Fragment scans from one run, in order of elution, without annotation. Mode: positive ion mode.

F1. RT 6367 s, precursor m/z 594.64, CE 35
520.80   999
520.10   630
580.74   204
505.77   144
522.74   140
448.05   78

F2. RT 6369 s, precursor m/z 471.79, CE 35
457.21   999
430.60   605
226.11   368
451.79   354
335.68   319
433.34   114

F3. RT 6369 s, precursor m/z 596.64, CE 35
522.70   999
506.70   550
524.47   164
507.72   113
540.02   96
569.86   30
427.35   30
561.31   29
555.61   26
586.64   26

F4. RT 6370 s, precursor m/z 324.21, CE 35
268.18   999
212.24   79
306.08   21

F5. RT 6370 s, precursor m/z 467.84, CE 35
408.90   999
426.43   121
377.85   51
364.06   49
380.90   46
449.78   42
346.36   31

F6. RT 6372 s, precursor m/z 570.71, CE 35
496.82   999
480.87   739
496.20   145
478.81   70
556.81   67
468.84   57
520.28   56
529.63   48
525.67   44
443.41   34
497.94   33
524.75   25
546.77   24

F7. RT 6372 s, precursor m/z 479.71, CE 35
389.94   999
434.67   678
435.74   587
392.51   146
407.34   124
361.88   48
464.46   41
391.07   25

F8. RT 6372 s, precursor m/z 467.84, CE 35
408.94   999
363.88   88
377.91   51
421.98   45
452.68   39
426.44   36
420.76   28

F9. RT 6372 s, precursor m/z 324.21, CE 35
268.27   999
212.07   31
313.44   26
77.08   25
240.24   24

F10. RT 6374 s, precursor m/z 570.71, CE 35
496.82   999
480.66   440
482.76   55
548.18   53
494.01   45
393.60   23

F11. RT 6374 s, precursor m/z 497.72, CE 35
465.83   999
460.56   959
363.92   959
321.77   637
475.37   512
479.77   433
422.72   290
406.90   220

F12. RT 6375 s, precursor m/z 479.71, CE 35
389.80   999
434.81   417
435.97   261
442.28   205
390.81   76
407.48   61
318.68   57
465.26   54
408.47   37
436.74   35

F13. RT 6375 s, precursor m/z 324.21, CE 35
268.17   999
212.09   52
309.32   29
281.12   24

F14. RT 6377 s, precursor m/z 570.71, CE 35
496.70   999
481.03   675
542.67   115

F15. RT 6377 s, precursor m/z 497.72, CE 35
425.72   999
379.12   836
483.40   471

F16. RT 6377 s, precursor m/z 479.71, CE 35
389.85   999
434.81   599
435.78   333
452.31   277
451.56   195
407.84   98
362.10   93
420.45   90
318.96   72
464.91   44
390.91   37
469.76   37
407.15   34

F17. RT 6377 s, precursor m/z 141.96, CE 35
97.81   999
113.93   35

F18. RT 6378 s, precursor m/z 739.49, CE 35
665.60   999
716.63   480
649.55   427
668.81   101

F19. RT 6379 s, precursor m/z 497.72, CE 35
460.47   999
474.95   211

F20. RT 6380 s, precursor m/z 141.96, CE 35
97.82   999
113.93   72

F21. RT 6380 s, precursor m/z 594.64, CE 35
520.70   999
553.48   569
570.92   336
549.64   244
557.31   204
551.61   189
548.83   173
252.30   120
533.45   93
504.70   75
505.72   61
217.19   47
524.15   44

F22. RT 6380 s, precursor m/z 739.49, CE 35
665.67   999
666.97   216
649.71   122
229.66   47

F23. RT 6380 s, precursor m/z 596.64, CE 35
522.74   999
523.94   560
507.93   264
506.76   195
514.27   127
540.31   97
531.68   88
524.72   74
552.63   66
574.89   38
525.68   26
491.07   22

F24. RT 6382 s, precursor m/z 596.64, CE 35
522.75   999
507.88   617
523.72   424
506.89   321
553.14   229
567.73   77
525.42   60
178.67   47
578.77   38

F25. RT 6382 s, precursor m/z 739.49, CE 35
665.68   999
650.80   148

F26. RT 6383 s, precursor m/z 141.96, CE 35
97.93   999
113.98   24

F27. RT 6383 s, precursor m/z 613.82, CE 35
523.81   999
578.64   123
592.07   106
548.89   47
567.85   22

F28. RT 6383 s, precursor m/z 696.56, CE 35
684.42   999
622.83   928
606.67   797
412.41   437
631.59   350
605.71   223
454.01   153

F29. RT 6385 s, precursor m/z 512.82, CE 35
466.89   999
453.88   802
441.31   210
484.09   97
482.94   56
468.75   43

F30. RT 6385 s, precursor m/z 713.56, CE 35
623.57   999
639.57   617
668.08   226
640.90   203
633.78   78
668.72   77
708.40   40

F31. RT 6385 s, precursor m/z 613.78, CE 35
523.82   999
576.98   419
522.83   200
567.84   100
480.80   25

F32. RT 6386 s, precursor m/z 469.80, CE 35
453.91   999
311.89   419

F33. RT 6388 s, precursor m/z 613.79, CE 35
523.84   999
220.64   587
567.77   523
542.63   454
524.95   389
541.86   177

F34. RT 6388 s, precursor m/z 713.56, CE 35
623.65   999
693.01   556
676.94   168
639.62   130
668.88   124

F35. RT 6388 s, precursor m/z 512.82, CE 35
453.77   999
467.08   454
471.54   248
450.81   212
484.87   183
483.49   71
231.93   51

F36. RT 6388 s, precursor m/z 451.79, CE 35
361.98   999
407.04   467
391.97   297
430.28   167
363.95   154
415.27   124
268.85   67
408.07   45
345.86   36

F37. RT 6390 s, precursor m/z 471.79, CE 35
458.05   999
462.39   559
443.26   325
468.08   236
415.69   103

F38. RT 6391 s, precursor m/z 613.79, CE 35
542.52   999
524.00   685
568.73   460
539.96   213

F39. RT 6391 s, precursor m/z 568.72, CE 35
478.79   999
531.74   797
494.73   623

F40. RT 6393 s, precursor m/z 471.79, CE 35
435.83   999
459.38   829
454.07   591
458.36   345
457.41   269
429.95   212
426.76   159
466.44   136

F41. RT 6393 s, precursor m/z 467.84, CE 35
408.98   999
363.93   148
377.84   117
439.04   48
227.82   34
203.39   29

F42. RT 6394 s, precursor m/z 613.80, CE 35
523.89   999
539.48   823
592.62   714
401.99   427
576.80   388
567.87   387
187.23   315
554.11   250
591.19   216
541.35   142

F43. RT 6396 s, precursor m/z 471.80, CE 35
457.79   999
454.11   210
458.89   180
425.75   128
431.88   118

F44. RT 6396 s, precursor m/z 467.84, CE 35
408.82   999
363.92   288
436.70   62
452.17   54
426.37   44
422.23   42
462.84   28
378.05   24

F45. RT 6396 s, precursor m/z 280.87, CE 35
265.12   999
262.93   557
248.83   104
259.95   72
280.77   56

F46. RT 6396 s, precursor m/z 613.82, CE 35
590.76   999
523.71   694
589.63   639
593.15   384
577.40   193
567.65   171
524.43   156

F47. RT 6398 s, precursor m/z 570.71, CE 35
496.82   999
480.85   472
555.88   86
481.94   49
195.92   22

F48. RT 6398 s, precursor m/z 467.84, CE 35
408.88   999
363.80   202
378.07   83
452.18   50
430.46   50
393.93   47
421.50   32
450.01   26

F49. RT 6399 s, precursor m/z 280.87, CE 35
265.12   999
262.87   911
267.26   151
280.90   44

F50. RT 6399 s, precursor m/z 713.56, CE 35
623.82   999
631.87   248
639.62   205
677.12   161
607.58   100
698.78   83

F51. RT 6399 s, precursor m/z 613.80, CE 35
523.64   999
600.21   488
428.19   160
491.05   71
479.41   64

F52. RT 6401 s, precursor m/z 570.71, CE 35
496.84   999
480.80   639
513.45   44
496.17   40
526.77   36
464.75   21

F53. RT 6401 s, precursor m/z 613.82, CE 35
524.07   999

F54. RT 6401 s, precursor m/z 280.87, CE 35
265.12   999
262.72   565
252.83   199

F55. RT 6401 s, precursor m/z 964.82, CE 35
438.73   999
782.37   430

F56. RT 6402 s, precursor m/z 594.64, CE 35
520.75   999
504.56   791
558.14   534
349.00   120

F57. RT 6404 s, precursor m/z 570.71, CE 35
496.87   999
480.78   502
479.79   66
525.85   43
513.74   24

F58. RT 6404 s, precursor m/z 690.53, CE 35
667.55   999
653.59   720

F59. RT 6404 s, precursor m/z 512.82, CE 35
453.63   999
466.93   606
475.96   231
484.38   121

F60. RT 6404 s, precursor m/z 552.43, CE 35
516.26   999
461.65   347
477.85   122

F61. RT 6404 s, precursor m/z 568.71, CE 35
494.93   999
524.28   753
532.31   536
531.21   461
302.95   294
550.77   109
494.00   94
511.58   51

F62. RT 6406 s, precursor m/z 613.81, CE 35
539.71   999
523.95   337

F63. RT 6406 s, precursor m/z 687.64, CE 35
597.60   999
464.85   205
614.01   178
642.97   178
509.39   85

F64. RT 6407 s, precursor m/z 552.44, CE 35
363.95   999
534.48   491
478.94   458
531.05   327
507.64   257
475.75   218
537.70   153
419.77   153

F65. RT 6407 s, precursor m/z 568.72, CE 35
494.60   999
478.86   694
544.02   259
531.30   234
541.33   91

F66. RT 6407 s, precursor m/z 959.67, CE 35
675.98   999

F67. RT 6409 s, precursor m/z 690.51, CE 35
653.40   999
638.58   237

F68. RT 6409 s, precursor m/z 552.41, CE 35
517.68   999

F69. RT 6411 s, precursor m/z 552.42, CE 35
241.28   999
477.89   850
524.07   498
480.73   160

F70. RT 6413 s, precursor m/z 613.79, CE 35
584.23   999

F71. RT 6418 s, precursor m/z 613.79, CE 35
556.37   999
559.69   934

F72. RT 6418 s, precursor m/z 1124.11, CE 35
1018.32   999
656.49   185

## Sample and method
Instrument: LTQ-FT (Thermo Fisher Scientific)
This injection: blank or medium control
Data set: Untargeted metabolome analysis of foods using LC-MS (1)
